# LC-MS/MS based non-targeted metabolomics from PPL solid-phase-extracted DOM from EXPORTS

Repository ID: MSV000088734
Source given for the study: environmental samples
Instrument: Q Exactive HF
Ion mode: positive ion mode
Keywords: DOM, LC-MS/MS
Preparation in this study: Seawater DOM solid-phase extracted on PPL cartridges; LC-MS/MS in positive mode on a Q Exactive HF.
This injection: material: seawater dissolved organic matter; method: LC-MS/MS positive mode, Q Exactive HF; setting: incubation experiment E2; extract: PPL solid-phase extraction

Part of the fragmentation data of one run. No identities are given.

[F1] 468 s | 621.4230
74.097 = 999; 183.163 = 462; 185.159 = 134; 147.186 = 80; 303.326 = 49; 250.121 = 31

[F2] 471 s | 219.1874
219.190 = 999; 203.143 = 62; 159.117 = 60; 145.101 = 54; 173.133 = 53; 119.086 = 53; 131.087 = 49; 173.096 = 47; 177.091 = 47; 159.081 = 46; 163.076 = 40; 201.127 = 39; 201.092 = 34; 105.071 = 33

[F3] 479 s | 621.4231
74.097 = 999; 183.162 = 358; 218.982 = 137; 185.159 = 99; 147.186 = 73; 303.334 = 39; 57.071 = 38; 370.699 = 36; 177.940 = 35; 110.075 = 35; 252.840 = 34; 226.229 = 33

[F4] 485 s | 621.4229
74.097 = 999; 183.162 = 486; 185.160 = 130; 147.186 = 97; 575.173 = 31

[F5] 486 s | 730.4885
74.097 = 999; 183.162 = 853; 185.159 = 115; 147.186 = 113; 219.158 = 112; 292.229 = 65; 303.326 = 42; 160.113 = 38; 188.931 = 32

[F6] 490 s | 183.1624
74.097 = 999; 113.964 = 411; 131.974 = 198; 159.970 = 97; 72.938 = 89; 57.071 = 83; 141.959 = 64; 118.968 = 61; 155.975 = 56; 56.943 = 45; 165.128 = 44; 177.957 = 43; 155.086 = 41; 90.948 = 40

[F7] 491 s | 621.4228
74.097 = 999; 183.163 = 444; 185.159 = 121; 147.186 = 114; 621.415 = 72; 222.980 = 66; 336.020 = 36; 393.755 = 30

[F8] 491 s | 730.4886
74.097 = 999; 183.162 = 946; 185.159 = 147; 147.186 = 124; 292.228 = 51; 303.349 = 44; 303.314 = 44; 403.296 = 44; 443.979 = 36; 294.225 = 35; 309.131 = 34; 289.154 = 31

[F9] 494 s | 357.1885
357.189 = 999; 303.331 = 111; 74.097 = 101; 329.340 = 57; 299.181 = 57; 231.083 = 49; 195.773 = 45; 145.101 = 45; 315.159 = 42; 105.048 = 39

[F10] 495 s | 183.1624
74.097 = 999; 113.964 = 457; 131.974 = 181; 72.938 = 116; 159.969 = 110; 57.071 = 90; 141.959 = 53; 118.968 = 50; 97.969 = 48; 155.975 = 47; 90.948 = 42; 56.943 = 39; 159.946 = 38; 177.957 = 32

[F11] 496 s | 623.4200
74.097 = 999; 183.163 = 269; 185.159 = 225; 147.186 = 81; 75.100 = 61; 623.423 = 53; 303.344 = 51; 66.046 = 45

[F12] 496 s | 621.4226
74.097 = 999; 183.162 = 485; 621.419 = 427; 185.160 = 110; 147.186 = 75

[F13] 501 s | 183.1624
74.097 = 999; 113.964 = 411; 131.975 = 194; 72.938 = 115; 57.071 = 91; 159.969 = 85; 56.943 = 69; 118.968 = 68; 155.975 = 62; 90.948 = 52; 97.969 = 39; 155.086 = 39; 154.990 = 38; 168.093 = 37

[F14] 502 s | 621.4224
74.097 = 999; 183.163 = 473; 621.418 = 325; 185.160 = 141; 147.186 = 58; 303.346 = 39; 57.071 = 39

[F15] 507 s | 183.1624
74.097 = 999; 113.964 = 376; 131.975 = 164; 159.969 = 99; 57.071 = 97; 72.938 = 92; 141.958 = 69; 56.943 = 66; 118.967 = 45; 95.086 = 44; 90.948 = 39; 81.070 = 37; 97.970 = 37; 155.976 = 31

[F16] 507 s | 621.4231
74.097 = 999; 183.162 = 633; 185.159 = 185; 621.416 = 154; 147.186 = 110; 224.805 = 57; 619.132 = 55; 107.086 = 45; 72.090 = 40

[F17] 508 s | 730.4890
74.097 = 999; 183.162 = 878; 185.159 = 160; 218.179 = 154; 147.185 = 137; 292.228 = 70; 303.329 = 50; 294.225 = 46; 500.391 = 42; 595.954 = 37; 403.286 = 34; 315.232 = 34; 467.322 = 30

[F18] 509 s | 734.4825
74.097 = 999; 183.162 = 357; 185.160 = 351; 147.185 = 94; 605.036 = 68; 263.190 = 57; 187.992 = 57; 86.073 = 52

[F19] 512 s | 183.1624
74.097 = 999; 113.964 = 331; 131.974 = 165; 57.071 = 103; 72.938 = 87; 159.969 = 78; 118.968 = 74; 141.958 = 51; 56.943 = 47; 90.948 = 47; 155.975 = 45; 95.086 = 38; 97.969 = 33

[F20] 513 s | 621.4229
74.097 = 999; 183.163 = 460; 185.160 = 128; 147.186 = 77; 621.419 = 59; 303.335 = 40

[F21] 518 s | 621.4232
74.097 = 999; 183.162 = 514; 185.160 = 124; 147.186 = 98; 216.796 = 82; 216.822 = 76; 303.324 = 64

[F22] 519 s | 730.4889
74.097 = 999; 183.162 = 631; 185.159 = 170; 147.186 = 102; 303.330 = 75; 292.230 = 41

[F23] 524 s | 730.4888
74.097 = 999; 183.162 = 913; 185.160 = 155; 147.186 = 111; 292.229 = 73; 401.292 = 64; 452.400 = 63; 96.988 = 57

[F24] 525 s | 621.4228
74.097 = 999; 183.163 = 507; 185.160 = 158; 147.185 = 100; 423.375 = 32

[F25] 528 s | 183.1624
74.097 = 999; 113.964 = 494; 131.974 = 222; 72.938 = 140; 57.071 = 110; 118.968 = 110; 159.969 = 90; 141.959 = 63; 155.975 = 57; 97.969 = 47; 56.943 = 44; 90.948 = 42; 155.086 = 37; 154.991 = 35

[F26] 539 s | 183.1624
74.097 = 999; 113.964 = 380; 131.975 = 180; 57.071 = 138; 72.938 = 95; 159.969 = 93; 118.968 = 74; 56.943 = 51; 141.959 = 47; 95.086 = 46; 97.969 = 42; 155.975 = 40; 90.948 = 37

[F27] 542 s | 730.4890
183.162 = 999; 74.097 = 947; 185.159 = 265; 147.186 = 140; 292.227 = 70; 227.952 = 52; 294.224 = 51; 275.174 = 49; 120.913 = 48; 390.789 = 46; 327.046 = 42

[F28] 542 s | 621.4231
74.097 = 999; 183.162 = 507; 185.160 = 109; 147.186 = 91; 218.051 = 71; 218.077 = 50; 421.739 = 34; 239.929 = 32; 57.071 = 32

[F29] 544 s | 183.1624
105.034 = 999; 74.097 = 418; 113.964 = 195; 131.974 = 81; 118.967 = 43; 72.938 = 42; 57.071 = 36; 159.969 = 35

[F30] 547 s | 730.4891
74.097 = 999; 183.162 = 758; 185.159 = 154; 147.186 = 127; 220.192 = 83; 292.224 = 39; 621.715 = 32
